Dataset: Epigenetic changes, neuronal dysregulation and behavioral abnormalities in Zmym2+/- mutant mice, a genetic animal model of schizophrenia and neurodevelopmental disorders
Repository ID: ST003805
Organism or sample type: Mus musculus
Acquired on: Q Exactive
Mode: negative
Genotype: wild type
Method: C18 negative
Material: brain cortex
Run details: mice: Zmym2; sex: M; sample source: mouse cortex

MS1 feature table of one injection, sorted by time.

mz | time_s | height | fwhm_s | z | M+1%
172.063 | 1143 | 4.5e5 | 2 | 1 | 12
118.041 | 1143 | 4.3e5 | 2 | - | -
92.025 | 1143 | 4.2e5 | 2 | - | -
132.057 | 1143 | 3.8e5 | 2 | - | -
91.030 | 1143 | 3.5e5 | 2 | - | -
171.067 | 1143 | 3.4e5 | 2 | - | -
156.012 | 1143 | 3.2e5 | 6 | 1 | 13
213.089 | 1143 | 3.1e5 | 2 | 1 | 13
117.021 | 1143 | 3.1e5 | 1 | - | -
186.078 | 1143 | 2.9e5 | 2 | - | -
147.068 | 1143 | 2.8e5 | 2 | - | -
121.052 | 1143 | 2.5e5 | 3 | - | -
159.067 | 1143 | 2.3e5 | 2 | - | -
158.047 | 1143 | 2.2e5 | 2 | - | -
155.036 | 1143 | 3.0e5 | 1 | - | -
150.012 | 1143 | 2.5e5 | 2 | - | -
116.928 | 1145 | 7.6e5 | 2 | - | -
146.011 | 1145 | 9.8e5 | 4 | - | -
158.939 | 1145 | 7.6e5 | 2 | - | -
149.988 | 1145 | 6.5e5 | 7 | - | -
89.024 | 1145 | 5.2e5 | 9 | - | -
139.015 | 1145 | 3.9e5 | 8 | - | -
107.036 | 1146 | 2.1e6 | 1 | - | -
131.036 | 1146 | 2.0e6 | 1 | - | -
145.052 | 1146 | 1.4e6 | 1 | 1 | 6
130.041 | 1146 | 6.5e5 | 1 | - | -
133.052 | 1146 | 5.5e5 | 2 | - | -
157.052 | 1146 | 5.1e5 | 1 | - | -
172.063 | 1146 | 4.5e5 | 1 | - | -
116.025 | 1146 | 3.7e5 | 1 | - | -
92.025 | 1146 | 3.4e5 | 1 | - | -
118.041 | 1146 | 3.0e5 | 1 | - | -
91.030 | 1146 | 2.8e5 | 1 | - | -
147.068 | 1146 | 2.6e5 | 1 | - | -
158.939 | 1147 | 7.5e5 | 9 | - | -
89.024 | 1147 | 4.7e5 | 13 | - | -
107.036 | 1147 | 1.4e6 | 1 | - | -
107.044 | 1147 | 8.5e5 | 1 | - | -
83.025 | 1147 | 6.9e5 | 3 | 1 | 4
141.020 | 1149 | 2.3e5 | 3 | - | -
131.036 | 1149 | 1.6e6 | 1 | - | -
107.036 | 1149 | 1.6e6 | 1 | - | -
145.052 | 1149 | 9.0e5 | 1 | - | -
130.041 | 1149 | 5.3e5 | 1 | - | -
157.052 | 1149 | 4.6e5 | 1 | - | -
150.002 | 1149 | 4.5e5 | 1 | - | -
116.025 | 1149 | 3.8e5 | 1 | - | -
133.052 | 1149 | 3.7e5 | 1 | - | -
118.041 | 1149 | 3.3e5 | 1 | - | -
92.025 | 1149 | 2.8e5 | 1 | - | -
91.030 | 1149 | 2.4e5 | 1 | - | -
171.067 | 1149 | 2.4e5 | 1 | - | -
136.892 | 1151 | 9.6e5 | 3 | - | -
107.036 | 1153 | 1.6e6 | 1 | - | -
130.041 | 1153 | 1.0e6 | 1 | 1 | 8
157.052 | 1153 | 8.5e5 | 1 | - | -
90.010 | 1153 | 8.0e5 | 1 | - | -
172.063 | 1153 | 6.5e5 | 1 | - | -
120.057 | 1153 | 5.9e5 | 1 | - | -
116.025 | 1153 | 5.9e5 | 1 | - | -
171.067 | 1153 | 4.4e5 | 1 | - | -
155.036 | 1153 | 4.1e5 | 1 | - | -
213.089 | 1153 | 4.0e5 | 1 | - | -
91.030 | 1153 | 3.8e5 | 1 | - | -
159.067 | 1153 | 3.0e5 | 1 | - | -
158.047 | 1153 | 2.9e5 | 1 | - | -
141.020 | 1153 | 2.9e5 | 1 | - | -
198.078 | 1153 | 2.5e5 | 1 | - | -
225.089 | 1153 | 2.4e5 | 1 | - | -
143.036 | 1153 | 2.3e5 | 1 | - | -
146.011 | 1154 | 1.1e6 | 2 | 1 | 6
83.025 | 1154 | 7.9e5 | 2 | 1 | 4
107.036 | 1154 | 1.7e6 | 1 | - | -
339.326 | 1154 | 1.1e6 | 3 | 1 | 19
90.009 | 1154 | 7.9e5 | 1 | - | -
107.044 | 1154 | 6.3e5 | 1 | - | -
116.025 | 1154 | 3.1e5 | 1 | - | -
136.891 | 1154 | 1.3e6 | 9 | - | -
150.991 | 1154 | 9.6e5 | 12 | - | -
121.029 | 1154 | 6.9e5 | 2 | 1 | 12
116.928 | 1154 | 5.4e5 | 9 | - | -
139.015 | 1154 | 3.7e5 | 15 | 1 | 11
107.997 | 1154 | 2.5e5 | 2 | - | -
107.036 | 1155 | 2.0e6 | 1 | 1 | 3
145.052 | 1155 | 1.4e6 | 1 | 1 | 7
130.041 | 1155 | 9.3e5 | 1 | 1 | 5
90.009 | 1155 | 8.3e5 | 1 | - | -
157.052 | 1155 | 7.1e5 | 1 | 1 | 7
172.063 | 1155 | 6.7e5 | 1 | 1 | 7
120.057 | 1155 | 5.8e5 | 2 | 1 | 6
116.025 | 1155 | 5.3e5 | 1 | 1 | 5
133.052 | 1155 | 4.9e5 | 2 | 1 | 9
118.041 | 1155 | 4.6e5 | 1 | 1 | 7
92.025 | 1155 | 4.4e5 | 1 | - | -
91.030 | 1155 | 3.5e5 | 1 | - | -
132.057 | 1155 | 3.5e5 | 2 | 1 | 9
147.068 | 1155 | 3.4e5 | 1 | - | -
213.089 | 1155 | 3.3e5 | 2 | 1 | 12
171.067 | 1155 | 3.1e5 | 1 | - | -
159.067 | 1155 | 3.1e5 | 1 | - | -
186.078 | 1155 | 2.8e5 | 2 | - | -
117.021 | 1155 | 2.7e5 | 4 | - | -
155.036 | 1155 | 2.7e5 | 1 | - | -
158.047 | 1155 | 2.5e5 | 1 | - | -
121.052 | 1155 | 2.2e5 | 3 | - | -
107.036 | 1156 | 1.4e6 | 2 | 1 | 5
365.342 | 1157 | 7.3e5 | 9 | 1 | 27
121.029 | 1159 | 5.3e5 | 4 | - | -
107.036 | 1159 | 9.3e5 | 1 | - | -
130.041 | 1159 | 8.9e5 | 1 | - | -
146.011 | 1159 | 8.7e5 | 7 | - | -
145.052 | 1159 | 8.0e5 | 1 | - | -
157.052 | 1159 | 6.5e5 | 1 | - | -
116.025 | 1159 | 5.9e5 | 1 | - | -
90.009 | 1159 | 5.8e5 | 1 | - | -
120.057 | 1159 | 5.6e5 | 1 | - | -
172.063 | 1159 | 4.9e5 | 1 | - | -
141.020 | 1159 | 3.5e5 | 1 | - | -
171.067 | 1159 | 3.3e5 | 1 | - | -
213.089 | 1159 | 3.0e5 | 1 | - | -
133.052 | 1159 | 3.0e5 | 1 | - | -
118.041 | 1159 | 2.7e5 | 1 | - | -
182.047 | 1159 | 2.6e5 | 2 | - | -
186.078 | 1159 | 2.6e5 | 1 | - | -
159.067 | 1159 | 2.3e5 | 1 | - | -
147.068 | 1159 | 2.2e5 | 1 | - | -
92.025 | 1159 | 2.2e5 | 1 | - | -
132.057 | 1160 | 2.7e5 | 1 | - | -
90.010 | 1161 | 1.8e6 | 1 | - | -
131.036 | 1161 | 1.6e6 | 1 | - | -
116.025 | 1161 | 8.2e5 | 1 | - | -
145.052 | 1161 | 7.2e5 | 1 | - | -
107.036 | 1161 | 7.1e5 | 1 | - | -
117.020 | 1161 | 5.7e5 | 1 | - | -
130.041 | 1161 | 4.3e5 | 1 | 1 | 7
157.052 | 1161 | 3.7e5 | 1 | - | -
143.036 | 1161 | 3.3e5 | 1 | - | -
118.041 | 1161 | 3.2e5 | 1 | - | -
155.036 | 1161 | 3.1e5 | 1 | - | -
91.030 | 1161 | 2.9e5 | 1 | - | -
133.052 | 1161 | 2.5e5 | 1 | - | -
120.057 | 1161 | 2.2e5 | 1 | - | -
170.047 | 1161 | 2.2e5 | 2 | - | -
131.036 | 1163 | 7.2e5 | 1 | - | -
130.041 | 1163 | 3.2e5 | 1 | - | -
146.011 | 1163 | 7.4e5 | 2 | - | -
83.025 | 1163 | 5.8e5 | 1 | 1 | 2
107.036 | 1163 | 5.6e5 | 2 | - | -
107.044 | 1163 | 3.1e5 | 1 | - | -
121.029 | 1164 | 5.2e5 | 2 | - | -
131.036 | 1165 | 1.4e6 | 2 | 1 | 7
149.988 | 1165 | 5.8e5 | 5 | - | -
130.041 | 1165 | 5.3e5 | 2 | 1 | 6
90.009 | 1165 | 4.4e5 | 1 | - | -
157.052 | 1165 | 4.0e5 | 2 | - | -
116.025 | 1165 | 3.6e5 | 1 | - | -
172.063 | 1165 | 3.4e5 | 2 | - | -
107.036 | 1166 | 1.2e6 | 1 | 1 | 4
146.011 | 1166 | 1.1e6 | 2 | - | -
110.008 | 1166 | 7.8e5 | 9 | - | -
139.015 | 1166 | 5.0e5 | 9 | - | -
89.024 | 1166 | 4.7e5 | 8 | - | -
123.056 | 1166 | 4.3e5 | 9 | - | -
107.996 | 1166 | 2.9e5 | 5 | - | -
150.014 | 1166 | 2.4e5 | 2 | - | -
146.011 | 1167 | 9.3e5 | 4 | - | -
149.988 | 1167 | 6.7e5 | 6 | - | -
150.012 | 1167 | 3.6e5 | 1 | - | -
149.975 | 1167 | 2.8e5 | 2 | - | -
131.036 | 1168 | 1.1e6 | 1 | - | -
116.025 | 1168 | 4.4e5 | 2 | - | -
145.052 | 1168 | 7.3e5 | 2 | - | -
118.041 | 1168 | 2.4e5 | 2 | - | -
133.052 | 1169 | 2.6e5 | 2 | - | -
156.012 | 1169 | 2.5e5 | 7 | - | -
131.036 | 1169 | 1.9e6 | 2 | 1 | 7
130.041 | 1169 | 7.8e5 | 2 | 1 | 5
157.052 | 1169 | 5.7e5 | 2 | 1 | 8
120.057 | 1169 | 4.6e5 | 2 | 1 | 5
172.063 | 1169 | 4.0e5 | 2 | 1 | 9
155.036 | 1169 | 3.5e5 | 1 | - | -
171.067 | 1169 | 3.3e5 | 2 | 1 | 10
213.089 | 1169 | 3.0e5 | 2 | - | -
150.013 | 1169 | 2.9e5 | 2 | - | -
114.010 | 1169 | 2.4e5 | 1 | - | -
134.895 | 1170 | 1.6e6 | 2 | - | -
107.036 | 1171 | 8.6e5 | 1 | - | -
90.010 | 1171 | 7.3e5 | 1 | - | -
116.025 | 1171 | 4.0e5 | 1 | - | -
92.025 | 1171 | 2.5e5 | 1 | - | -
131.036 | 1172 | 5.9e5 | 1 | - | -
134.895 | 1173 | 1.3e6 | 2 | - | -
131.036 | 1174 | 1.0e6 | 1 | - | -
146.011 | 1175 | 8.8e5 | 4 | - | -
149.989 | 1175 | 6.1e5 | 5 | - | -
149.988 | 1175 | 5.9e5 | 5 | - | -
107.044 | 1175 | 4.6e5 | 1 | - | -
172.063 | 1175 | 3.1e5 | 2 | - | -
145.052 | 1175 | 7.1e5 | 2 | - | -
121.029 | 1175 | 5.3e5 | 6 | - | -
